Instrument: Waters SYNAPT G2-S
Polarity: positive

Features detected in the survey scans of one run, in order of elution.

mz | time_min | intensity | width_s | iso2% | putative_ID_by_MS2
198.110 | 2.00 | 2.6e3 | 20 | - |
154.084 | 2.00 | 2.3e3 | 45 | - |
244.152 | 2.08 | 2.5e5 | 29 | - |
395.090 | 2.08 | 8.8e4 | 15 | - |
153.053 | 2.08 | 7.1e4 | 15 | - |
317.116 | 2.08 | 5.6e4 | 20 | - |
185.079 | 2.08 | 4.1e4 | 34 | - |
125.058 | 2.08 | 3.0e4 | 29 | - |
197.126 | 2.08 | 2.0e4 | 15 | - |
195.062 | 2.08 | 1.9e4 | 15 | - |
134.095 | 2.08 | 1.3e4 | 29 | - |
137.058 | 2.08 | 1.2e4 | 25 | - |
235.105 | 2.08 | 1.1e4 | 12 | - |
346.218 | 2.08 | 9.3e3 | 24 | - |
127.038 | 2.08 | 8.8e3 | 15 | - |
439.151 | 2.08 | 8.7e3 | 12 | - |
211.055 | 2.08 | 7.4e3 | 20 | - |
210.110 | 2.08 | 6.6e3 | 15 | - |
151.074 | 2.08 | 6.6e3 | 15 | - |
425.136 | 2.08 | 4.7e3 | 15 | - |
391.152 | 2.08 | 4.7e3 | 12 | - |
327.137 | 2.08 | 4.1e3 | 29 | - |
208.094 | 2.08 | 3.9e3 | 24 | - |
254.098 | 2.08 | 3.8e3 | 37 | - |
197.078 | 2.08 | 3.7e3 | 29 | - |
193.046 | 2.08 | 3.6e3 | 15 | - |
165.053 | 2.08 | 3.5e3 | 33 | - |
261.121 | 2.08 | 3.3e3 | 12 | - |
403.152 | 2.08 | 3.1e3 | 15 | - |
119.048 | 2.08 | 2.8e3 | 15 | - |
194.079 | 2.08 | 2.4e3 | 24 | - |
215.086 | 2.08 | 2.3e3 | 32 | - |
236.089 | 2.08 | 2.3e3 | 32 | - |
383.126 | 2.14 | 1.9e4 | 17 | - |
381.111 | 2.14 | 1.2e4 | 16 | - |
295.125 | 2.14 | 9.5e3 | 12 | - |
219.061 | 2.14 | 5.6e3 | 17 | - |
427.152 | 2.14 | 5.2e3 | 45 | - |
109.064 | 2.14 | 4.2e3 | 20 | - |
263.099 | 2.14 | 4.1e3 | 42 | - |
423.120 | 2.14 | 3.5e3 | 20 | - |
325.122 | 2.14 | 3.1e3 | 24 | - |
167.105 | 2.14 | 3.0e3 | 17 | - |
145.101 | 2.14 | 2.7e3 | 41 | - |
429.165 | 2.14 | 2.6e3 | 24 | - |
379.095 | 2.14 | 2.4e3 | 20 | - |
181.084 | 2.14 | 2.3e3 | 49 | - |
340.171 | 2.19 | 8.5e4 | 12 | - |
179.068 | 2.19 | 1.3e4 | 20 | - |
217.095 | 2.19 | 1.1e4 | 12 | - |
229.152 | 2.19 | 1.0e4 | 20 | - |
393.074 | 2.19 | 1.0e4 | 20 | - |
387.157 | 2.19 | 6.5e3 | 29 | - |
147.043 | 2.19 | 5.7e3 | 20 | - |
276.081 | 2.19 | 5.2e3 | 24 | - |
225.071 | 2.19 | 4.7e3 | 24 | - |
209.113 | 2.19 | 4.0e3 | 32 | - |
133.100 | 2.19 | 3.7e3 | 36 | - |
205.083 | 2.19 | 3.0e3 | 24 | - |
225.121 | 2.19 | 2.6e3 | 37 | - |
105.069 | 2.19 | 2.3e3 | 72 | - |
287.097 | 2.28 | 1.3e6 | 13 | - |
130.049 | 2.28 | 1.2e6 | 13 | - |
265.115 | 2.28 | 7.7e5 | 13 | - | C13H16N2O4 [M+H]+
248.089 | 2.28 | 2.2e5 | 13 | - |
136.075 | 2.28 | 1.7e5 | 13 | - |
129.065 | 2.28 | 1.6e5 | 13 | - |
147.075 | 2.28 | 8.8e4 | 25 | - |
220.094 | 2.28 | 2.8e4 | 25 | - |
243.131 | 2.28 | 1.2e4 | 17 | - |
263.136 | 2.28 | 9.8e3 | 24 | - |
202.083 | 2.28 | 4.8e3 | 25 | - |
174.053 | 2.28 | 4.5e3 | 34 | - |
226.105 | 2.28 | 2.8e3 | 32 | - |
118.064 | 2.33 | 3.4e5 | 17 | - |
177.053 | 2.33 | 9.5e4 | 17 | - |
145.027 | 2.33 | 4.7e4 | 17 | - |
274.065 | 2.33 | 4.1e4 | 12 | - |
123.043 | 2.33 | 1.8e4 | 20 | - |
330.187 | 2.33 | 1.8e4 | 13 | - |
241.102 | 2.33 | 1.8e4 | 25 | - |
152.069 | 2.33 | 1.7e4 | 17 | - |
164.069 | 2.33 | 1.7e4 | 20 | - |
397.105 | 2.33 | 1.4e4 | 20 | - |
180.063 | 2.33 | 9.0e3 | 24 | - |
353.080 | 2.33 | 8.2e3 | 34 | - |
149.058 | 2.33 | 7.9e3 | 17 | - |
350.082 | 2.33 | 6.2e3 | 36 | - |
385.106 | 2.33 | 6.2e3 | 24 | - |
425.172 | 2.33 | 6.2e3 | 17 | - |
401.136 | 2.33 | 6.1e3 | 29 | - |
237.121 | 2.33 | 4.1e3 | 20 | - |
134.059 | 2.33 | 3.5e3 | 17 | - |
467.182 | 2.33 | 2.5e3 | 29 | - |
371.126 | 2.33 | 2.5e3 | 44 | - |
130.065 | 2.42 | 4.4e4 | 22 | - |
285.127 | 2.42 | 4.0e4 | 25 | - |
281.096 | 2.42 | 1.2e4 | 17 | - |
342.187 | 2.42 | 1.1e4 | 13 | - |
423.157 | 2.42 | 8.6e3 | 17 | - |
